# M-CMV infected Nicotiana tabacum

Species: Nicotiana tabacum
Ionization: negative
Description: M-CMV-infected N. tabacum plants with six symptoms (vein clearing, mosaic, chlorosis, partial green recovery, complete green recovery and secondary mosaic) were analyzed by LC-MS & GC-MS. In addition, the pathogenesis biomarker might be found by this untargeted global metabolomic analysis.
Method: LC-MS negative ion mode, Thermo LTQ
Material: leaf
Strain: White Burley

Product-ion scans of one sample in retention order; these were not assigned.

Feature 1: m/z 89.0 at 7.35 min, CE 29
peak_mz = [56.9, 88.7]
rel = [0.03, 100.00]

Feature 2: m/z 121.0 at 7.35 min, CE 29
peak_mz = [77.8, 91.9, 92.9, 100.9, 102.7, 120.8]
rel = [1.03, 1.89, 14.93, 0.72, 4.09, 100.00]

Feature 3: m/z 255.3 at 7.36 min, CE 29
peak_mz = [87.8, 136.9, 166.9, 175.0, 179.9, 192.5, 193.4, 194.3, 197.5, 209.2, 210.1, 211.0, 225.0, 227.2, 227.9, 235.5, 237.1, 238.0, 239.4, 240.9, 241.7, 243.0, 247.0, 251.9, 255.2]
rel = [3.37, 3.46, 3.67, 4.36, 3.27, 3.27, 5.59, 3.16, 12.82, 5.74, 5.29, 23.57, 4.26, 6.80, 4.78, 5.08, 62.45, 5.71, 3.16, 13.54, 21.45, 3.27, 5.08, 7.39, 100.00]

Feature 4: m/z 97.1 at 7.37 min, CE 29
peak_mz = [52.8, 96.8]
rel = [3.28, 100.00]

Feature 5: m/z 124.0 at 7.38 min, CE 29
peak_mz = [61.8, 79.1, 79.7, 103.7, 104.8, 105.9, 123.8]
rel = [100.00, 14.34, 83.94, 5.85, 10.64, 5.84, 35.33]

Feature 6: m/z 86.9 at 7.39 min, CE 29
peak_mz = [85.7, 86.7]
rel = [6.85, 100.00]

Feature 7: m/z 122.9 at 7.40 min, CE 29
peak_mz = [58.8, 59.8, 77.6, 91.9, 92.7, 103.9, 104.8, 122.9]
rel = [3.49, 2.63, 3.02, 1.65, 2.79, 7.29, 6.53, 100.00]

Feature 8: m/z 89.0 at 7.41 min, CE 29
peak_mz = [88.0, 88.9]
rel = [9.89, 100.00]

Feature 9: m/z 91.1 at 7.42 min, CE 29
peak_mz = [89.0, 90.9]
rel = [1.73, 100.00]

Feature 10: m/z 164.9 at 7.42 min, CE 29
peak_mz = [59.6, 60.8, 61.8, 73.9, 74.8, 75.8, 86.8, 92.9, 99.8, 100.9, 101.9, 102.7, 104.0, 104.8, 105.8, 115.0, 117.9, 118.8, 119.8, 120.8, 121.9, 133.0, 134.0, 135.2, 136.3, 137.0, 145.8, 146.9, 148.7, 149.9, 165.0]
rel = [5.14, 9.93, 6.54, 23.80, 16.41, 8.41, 14.43, 11.76, 9.76, 24.10, 74.02, 36.04, 4.26, 7.59, 4.71, 6.67, 5.78, 5.28, 9.96, 70.56, 10.58, 27.71, 8.97, 10.66, 56.20, 60.01, 11.71, 24.50, 100.00, 22.11, 54.83]

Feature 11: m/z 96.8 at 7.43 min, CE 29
peak_mz = [52.6, 96.7]
rel = [3.42, 100.00]

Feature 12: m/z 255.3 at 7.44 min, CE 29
peak_mz = [111.1, 112.8, 130.1, 141.9, 158.1, 166.8, 169.2, 171.1, 183.2, 193.2, 194.0, 195.3, 197.1, 199.0, 209.7, 211.3, 213.8, 225.5, 226.7, 231.0, 232.1, 233.0, 235.1, 236.3, 237.1, 238.0, 239.3, 241.0, 242.0, 243.0, 245.2, 247.0, 253.7, 255.3]
rel = [1.67, 2.02, 1.35, 2.20, 2.58, 7.87, 1.84, 1.96, 7.82, 4.10, 1.68, 7.70, 3.06, 1.68, 4.37, 8.82, 1.51, 3.22, 14.33, 3.83, 6.19, 7.53, 1.51, 3.71, 17.09, 3.32, 2.03, 3.62, 19.46, 9.48, 8.29, 3.60, 5.35, 100.00]

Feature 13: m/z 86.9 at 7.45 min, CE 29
peak_mz = [85.9, 86.7]
rel = [11.25, 100.00]

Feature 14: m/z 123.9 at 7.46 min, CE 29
peak_mz = [61.6, 79.0, 79.7, 103.8, 104.7, 123.9]
rel = [100.00, 14.40, 70.56, 7.57, 8.81, 34.20]

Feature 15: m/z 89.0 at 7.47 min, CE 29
peak_mz = [88.7]
rel = [100.00]

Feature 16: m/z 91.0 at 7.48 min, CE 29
peak_mz = [88.7, 90.8]
rel = [1.27, 100.00]

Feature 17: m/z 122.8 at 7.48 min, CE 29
peak_mz = [58.7, 59.8, 77.7, 88.9, 91.0, 92.6, 93.8, 94.6, 103.8, 104.8, 122.9]
rel = [3.63, 5.81, 8.53, 0.61, 1.55, 5.48, 4.97, 4.96, 12.48, 3.82, 100.00]

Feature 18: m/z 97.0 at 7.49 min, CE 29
peak_mz = [52.7, 96.7]
rel = [2.82, 100.00]

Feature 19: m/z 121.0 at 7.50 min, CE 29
peak_mz = [76.8, 77.9, 91.8, 92.8, 100.9, 102.8, 120.8]
rel = [1.05, 0.57, 1.20, 10.02, 2.07, 5.33, 100.00]
